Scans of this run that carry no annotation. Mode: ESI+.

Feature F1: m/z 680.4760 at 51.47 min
184.188,7 185.102,5 311.218,4 372.213,3 395.476,3 500.599,6 568.453,6 571.450,3 595.468,4 623.419,10 624.394,100 662.538,43 663.511,24 672.300,5

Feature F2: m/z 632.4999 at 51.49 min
265.219,12 291.248,6 293.304,9 341.309,13 342.320,10 347.301,8 390.965,6 447.169,30 503.231,100 559.239,49 577.481,58 613.693,7 614.754,30 615.487,64

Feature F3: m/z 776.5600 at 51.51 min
184.006,32 184.995,3 385.246,37 387.260,5 390.255,13 392.275,100 577.514,5 591.546,8 635.570,8 733.534,16 758.575,17

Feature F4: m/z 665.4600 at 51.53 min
184.072,5 327.227,13 328.231,7 440.203,12 441.206,11 495.262,14 496.265,69 497.268,100 551.325,4 552.328,36 553.331,84 608.390,6 609.392,38 665.453,12

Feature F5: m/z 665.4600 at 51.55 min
552.402,5 553.374,12 608.487,22 609.427,100 610.093,4

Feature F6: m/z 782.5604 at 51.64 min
184.007,75 365.223,4 390.268,3 392.285,5 393.302,5 394.295,3 599.546,17 627.556,12 640.614,4 641.589,31 722.759,4 723.527,100 724.210,5 764.654,4

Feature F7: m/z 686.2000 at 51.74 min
149.044,42 221.083,40 225.042,34 285.007,27 341.015,49 342.016,28 343.014,51 355.067,45 356.068,26 357.065,50 359.026,95 360.026,50 361.023,100 431.084,30

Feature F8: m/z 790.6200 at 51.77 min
184.021,100 184.993,24 185.987,7 605.603,20 649.555,8 747.550,4

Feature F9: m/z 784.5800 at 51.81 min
184.027,100 184.932,7 600.538,4 601.624,4 643.626,14 724.554,33 725.555,31

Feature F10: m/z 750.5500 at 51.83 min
184.020,9 185.001,3 359.254,10 361.265,17 364.236,100 365.250,5 387.282,44 390.273,70 392.276,37 609.570,17 707.585,5 732.557,32

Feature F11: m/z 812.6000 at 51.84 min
184.027,100 184.973,9 627.582,85 628.541,5 752.585,31 753.590,14

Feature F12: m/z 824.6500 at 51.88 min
184.028,100 185.041,6 625.622,5 639.569,4 683.637,30 765.585,10

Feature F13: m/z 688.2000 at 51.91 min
343.011,14 343.986,6 344.983,6 355.126,7 356.052,7 357.053,20 358.072,9 359.056,10 429.103,15 430.100,22 431.091,100 432.108,56 433.081,82 671.106,5

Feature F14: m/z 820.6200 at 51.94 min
184.025,100 184.973,4 549.557,4 552.383,3 635.644,6 679.624,25 760.589,5 761.587,31 762.560,3 820.624,4

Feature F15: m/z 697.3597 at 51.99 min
305.255,16 323.282,100 339.973,26 573.613,4 641.487,40 678.863,4 680.234,84

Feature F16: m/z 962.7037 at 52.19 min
311.253,81 485.366,20 577.648,20 603.799,21 627.583,21 661.777,54 663.763,22 689.806,41 795.624,38 826.709,79 850.674,33 916.715,19 926.663,23 945.643,100

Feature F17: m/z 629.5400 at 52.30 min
203.125,3 262.251,3 267.247,6 270.220,4 271.228,9 289.259,6 341.293,100 342.291,45 343.274,29 345.276,23 377.268,4 573.498,7 611.594,8 612.483,3

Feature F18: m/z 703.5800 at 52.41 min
184.018,100 339.268,10 340.254,13 364.239,47 365.236,44 647.460,3 685.569,27

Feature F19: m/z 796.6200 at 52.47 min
183.996,100 184.994,4 655.590,70 736.557,18 737.545,20

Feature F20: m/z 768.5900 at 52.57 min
184.022,22 627.572,100 628.316,4 709.568,11

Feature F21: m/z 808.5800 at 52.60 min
183.980,100 184.959,3 392.274,5 393.268,6 416.293,3 419.290,3 625.533,8 628.596,32 639.589,5 646.620,15 667.607,23 748.574,4 749.537,43 790.642,5

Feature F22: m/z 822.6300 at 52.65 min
184.005,100 184.899,4 526.342,3 681.596,51 762.579,7 763.585,23

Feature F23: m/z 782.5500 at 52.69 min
184.023,53 389.319,12 390.312,24 391.312,16 392.292,42 393.303,58 394.304,30 599.536,11 627.594,7 641.650,100 723.518,69 724.500,4 764.626,16

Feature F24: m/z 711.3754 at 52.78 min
319.313,18 337.288,100 339.965,24 587.591,3 655.571,14 692.992,4 694.272,77

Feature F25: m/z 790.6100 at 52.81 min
184.024,100 185.024,22 186.034,6 605.582,14 649.553,10 731.522,4 747.514,4

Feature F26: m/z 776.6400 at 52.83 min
184.007,100 184.992,21 185.991,7 385.295,11 390.243,3 392.290,27 733.546,6 758.561,6

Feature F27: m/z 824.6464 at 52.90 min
184.000,100 184.989,5 625.528,3 683.613,34 764.582,7 765.615,10

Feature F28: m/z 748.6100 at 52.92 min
184.021,100 185.004,11 186.016,4 364.235,25 385.242,10 607.600,22 730.536,5

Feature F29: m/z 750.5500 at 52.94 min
184.019,30 185.009,9 186.029,4 359.254,10 361.263,18 364.256,100 365.245,6 387.300,47 390.260,68 392.294,37 609.569,16 707.483,4 732.571,30

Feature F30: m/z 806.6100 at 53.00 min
184.019,15 361.262,17 386.284,4 392.279,64 415.308,32 418.323,7 420.318,9 421.333,14 422.317,7 446.316,100 446.922,6 665.638,21 747.535,4 788.637,25

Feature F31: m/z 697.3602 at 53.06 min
305.296,8 323.309,47 340.011,12 585.455,11 641.511,100 680.171,44

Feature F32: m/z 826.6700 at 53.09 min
184.017,48 185.006,7 627.575,100 641.615,4 646.724,3 685.580,16 767.577,8 783.585,12 784.668,4 808.676,20

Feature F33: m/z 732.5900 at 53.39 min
184.004,71 339.253,14 340.251,23 341.265,15 364.236,3 365.231,4 392.277,60 393.270,100 394.266,63 591.572,46 714.590,30

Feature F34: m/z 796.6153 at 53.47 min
184.025,53 613.597,4 655.600,28 736.785,13 737.573,100 738.347,4

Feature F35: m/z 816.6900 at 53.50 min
184.007,100 185.002,22 186.006,12 631.613,8 757.540,6 797.734,6 798.729,17

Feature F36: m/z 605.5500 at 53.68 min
135.061,6 149.137,7 165.106,6 247.183,20 249.228,6 265.204,100 266.189,20 267.224,36 321.256,27 340.320,6 341.264,11 531.538,20 549.509,12 587.638,11

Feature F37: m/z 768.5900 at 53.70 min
184.014,22 392.284,9 627.556,100 628.282,3 709.550,11

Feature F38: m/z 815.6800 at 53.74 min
184.029,100 185.017,22 186.011,6 796.745,8 797.732,25

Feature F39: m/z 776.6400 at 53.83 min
184.033,100 185.006,26 186.013,9 385.250,11 390.261,4 392.279,30 652.619,15 758.591,5

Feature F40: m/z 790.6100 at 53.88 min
183.992,57 184.988,13 185.991,4 605.566,100 649.524,13 731.505,4 747.526,3

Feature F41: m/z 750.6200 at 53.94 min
184.025,100 185.019,29 186.008,10 361.232,4 364.242,26 387.276,11 390.246,19 392.274,9 609.506,4 732.563,9

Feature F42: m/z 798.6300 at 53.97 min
184.029,100 185.000,6 613.606,3 657.620,39 738.605,38 739.590,32 755.550,6

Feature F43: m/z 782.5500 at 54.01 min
183.999,14 390.253,6 420.317,8 421.303,13 422.298,8 446.335,5 590.597,5 599.522,5 602.598,100 604.625,11 620.620,43 641.588,23 723.525,24 764.604,6

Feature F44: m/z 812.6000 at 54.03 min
184.012,60 184.946,5 627.564,100 628.668,4 671.589,9 752.580,16 753.541,24 794.692,5

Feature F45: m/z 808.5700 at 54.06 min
184.009,53 388.278,11 389.282,6 420.326,20 421.316,33 422.322,17 616.710,6 625.546,8 628.625,100 630.614,12 646.640,38 667.629,40 749.553,41 790.662,12

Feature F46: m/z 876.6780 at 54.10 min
184.017,100 577.579,25 603.610,11 691.652,9 693.704,4 734.657,6 735.680,59 745.649,6 794.676,4 858.543,5 859.790,5

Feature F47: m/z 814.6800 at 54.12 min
184.024,100 185.030,12 629.578,8 796.726,24

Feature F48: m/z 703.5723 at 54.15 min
184.026,100 339.266,8 340.273,9 364.232,33 365.243,30 685.590,23

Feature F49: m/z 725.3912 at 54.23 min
334.322,24 339.965,23 351.303,35 352.330,100 363.271,23 364.239,63 365.217,21 366.245,11 585.593,16 666.564,9 667.536,14 683.587,13 708.609,34 709.386,79

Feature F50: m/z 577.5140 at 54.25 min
135.022,3 149.152,3 151.057,2 237.228,4 239.158,16 247.200,7 265.228,32 267.194,2 313.259,5 321.235,9 341.300,4 503.604,6 559.554,3 577.519,100

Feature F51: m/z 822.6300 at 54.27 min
184.015,100 185.014,4 549.587,4 551.525,4 637.578,8 639.583,3 681.610,78 682.575,4 763.587,52 764.585,8 779.680,21 780.643,5

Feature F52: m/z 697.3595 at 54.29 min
305.286,18 311.315,5 323.289,100 339.960,22 529.417,5 573.567,6 585.565,4 599.478,4 641.501,45 679.509,39 680.334,86

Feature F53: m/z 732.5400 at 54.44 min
184.007,100 340.264,3 392.283,8 393.293,15 394.276,9 591.590,57 714.569,5

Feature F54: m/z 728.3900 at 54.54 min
334.315,26 337.256,14 339.297,19 341.970,20 351.344,28 352.340,100 353.337,27 354.346,25 390.258,91 392.299,60 668.584,12 669.486,18 710.797,43 711.412,80

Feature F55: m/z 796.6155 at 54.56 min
184.018,100 184.987,4 655.581,56 736.647,8 737.566,72 753.541,6

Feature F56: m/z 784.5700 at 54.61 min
184.031,100 185.032,4 392.293,7 393.297,7 599.518,3 600.561,4 601.536,4 603.618,7 604.614,5 642.643,5 643.631,33 724.547,26 725.548,31 766.673,5

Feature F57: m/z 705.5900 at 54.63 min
184.001,100 185.002,6 365.234,3 392.268,9 393.288,10 687.556,12

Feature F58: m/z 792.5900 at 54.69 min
184.001,69 184.973,5 186.003,3 264.222,9 406.270,4 605.580,5 606.559,7 607.563,37 612.596,19 630.650,6 651.538,100 733.505,9 749.503,4

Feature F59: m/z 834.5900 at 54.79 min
184.005,100 418.313,7 474.392,8 475.402,14 476.365,6 649.529,28 652.673,7 693.651,25 747.511,28 748.515,7 774.578,7 775.553,26 776.633,58 816.681,9

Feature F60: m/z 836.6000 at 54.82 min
184.019,27 651.577,100 652.632,4 656.666,3 695.656,9 776.636,55 777.644,53 778.659,23

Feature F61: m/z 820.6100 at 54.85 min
184.004,100 184.980,9 186.000,6 361.256,13 460.349,83 549.489,7 635.603,6 679.610,22 760.576,4 761.560,17 802.647,15

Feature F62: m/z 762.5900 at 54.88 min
184.000,100 184.995,17 186.026,6 577.511,11

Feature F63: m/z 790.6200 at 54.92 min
183.984,100 184.973,13 185.969,4 605.550,16 649.514,6

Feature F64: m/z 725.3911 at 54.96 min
333.319,23 340.014,18 351.335,100 364.332,5 365.313,3 708.334,63

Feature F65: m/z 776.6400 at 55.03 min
184.028,73 185.007,20 186.005,8 385.278,33 390.272,18 392.294,100 577.564,9 591.587,19 633.701,7 634.639,11 635.619,92 652.649,12 733.526,5 758.589,15

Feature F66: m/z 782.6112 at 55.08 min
184.002,44 363.248,19 390.271,5 391.310,38 392.270,100 393.262,5 420.320,86 421.334,6 599.512,15 602.607,10 620.615,4 641.597,42 723.494,87 764.622,25

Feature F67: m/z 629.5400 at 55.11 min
262.229,14 264.307,13 265.227,9 267.184,7 271.199,12 289.211,9 313.218,14 341.289,100 342.269,47 343.269,29 345.254,26 610.649,17 611.604,64 612.646,15

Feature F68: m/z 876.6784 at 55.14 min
183.997,59 577.531,18 603.660,7 691.665,9 735.658,100 794.614,4 817.677,5 859.748,3

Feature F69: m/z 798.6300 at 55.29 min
183.982,100 184.985,6 459.228,5 460.193,6 599.498,6 613.540,9 617.635,9 618.617,18 636.708,8 657.563,47 738.601,25 739.549,58 740.605,5 755.516,15

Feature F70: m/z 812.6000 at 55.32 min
184.032,46 184.962,4 605.576,3 627.583,100 631.660,4 632.695,4 650.720,77 671.620,5 752.599,15 753.599,25 756.557,7

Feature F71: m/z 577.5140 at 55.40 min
135.061,3 137.108,2 149.034,3 151.072,2 237.186,4 239.177,18 247.209,7 265.219,33 321.244,12 503.591,7 521.478,3 559.552,9 568.981,3 577.507,100

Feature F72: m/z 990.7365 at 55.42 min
579.579,29 605.662,22 627.741,14 648.491,27 666.697,17 689.879,17 691.808,32 717.770,22 810.797,17 838.807,20 854.744,16 930.388,16 972.708,100 973.761,74

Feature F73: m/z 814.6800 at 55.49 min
184.013,100 184.971,11 629.588,28 652.679,7 755.530,4 795.741,3 796.728,23

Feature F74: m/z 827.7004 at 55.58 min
184.005,100 184.919,6 628.569,19 685.689,4 686.648,29 809.730,19

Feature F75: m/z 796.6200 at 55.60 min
183.998,21 264.217,4 604.613,6 616.608,100 617.273,4 618.629,11 634.601,44 655.584,11 737.539,12

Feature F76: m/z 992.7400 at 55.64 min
309.248,18 397.272,17 434.318,15 635.699,17 648.724,19 668.950,17 691.861,34 777.302,33 789.660,18 856.668,83 934.491,15 963.850,17 974.847,69 975.823,100

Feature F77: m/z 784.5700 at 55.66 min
183.988,100 184.946,5 392.273,7 393.285,7 420.315,3 421.300,7 422.308,4 599.548,3 600.515,5 601.526,5 643.613,48 724.518,30 725.527,34 766.638,5

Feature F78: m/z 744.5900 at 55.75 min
184.047,100 378.271,7 392.291,6 406.323,10 504.361,7 603.567,70 726.619,6

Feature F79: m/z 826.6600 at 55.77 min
184.009,98 627.573,78 683.636,4 684.668,10 685.638,100 767.638,5

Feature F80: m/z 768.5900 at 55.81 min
184.015,32 627.555,100 628.274,3 709.543,16 725.557,3

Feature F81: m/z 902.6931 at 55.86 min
183.987,100 184.778,4 592.501,11 603.599,9 719.737,4 843.639,3 884.723,3 885.763,4

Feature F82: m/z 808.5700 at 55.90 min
183.987,48 389.266,31 392.257,36 417.306,17 420.285,100 421.285,3 446.296,9 625.601,4 628.623,13 646.595,6 667.606,27 749.517,29 790.620,19

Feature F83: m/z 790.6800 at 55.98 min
184.023,100 184.999,13 605.597,20 649.536,4 772.702,7

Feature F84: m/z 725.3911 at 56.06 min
333.319,22 339.968,18 351.319,93 361.235,24 362.250,31 364.235,100 365.234,75 601.539,8 666.504,51 669.544,21 681.463,10 682.498,9 707.683,48 708.409,47

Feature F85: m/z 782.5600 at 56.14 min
184.032,44 363.292,6 391.296,6 392.303,18 420.317,29 599.544,16 602.636,7 620.643,3 641.614,22 723.537,100 764.644,8

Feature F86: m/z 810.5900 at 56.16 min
184.042,83 390.301,9 420.328,14 421.333,23 422.335,13 625.561,14 627.592,16 630.673,27 648.704,13 669.663,32 750.680,22 751.589,100 752.592,8 792.688,10

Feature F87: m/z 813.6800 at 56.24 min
184.033,100 184.880,3 627.633,3 628.576,34 651.674,3 753.643,31 754.622,22 795.726,24

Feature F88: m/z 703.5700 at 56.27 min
183.995,100 339.264,5 340.280,6 364.223,19 365.232,18 685.570,19

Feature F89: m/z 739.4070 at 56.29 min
265.163,8 303.288,6 339.937,20 347.352,28 365.330,100 378.280,9 379.332,8 598.564,7 603.555,10 615.675,5 680.500,6 683.599,5 721.643,13 722.405,50

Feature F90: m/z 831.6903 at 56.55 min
184.016,100 184.994,4 668.676,3 669.689,24 772.547,5 773.548,5 788.582,3 813.723,35

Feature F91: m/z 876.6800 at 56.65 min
184.024,100 526.405,4 566.566,3 577.546,25 603.627,10 691.766,6 735.654,11 817.680,6 859.870,5

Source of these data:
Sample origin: Homo sapiens
Instrument: LTQ Orbitrap Velos
Preparation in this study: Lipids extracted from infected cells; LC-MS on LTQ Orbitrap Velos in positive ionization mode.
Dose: MOI 5
Strain: 2B4
Material: cells
Treatment: icSARS-CoV delta ORF6 mutant infection
Method: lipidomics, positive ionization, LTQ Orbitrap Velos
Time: 12 h post-infection
Dataset: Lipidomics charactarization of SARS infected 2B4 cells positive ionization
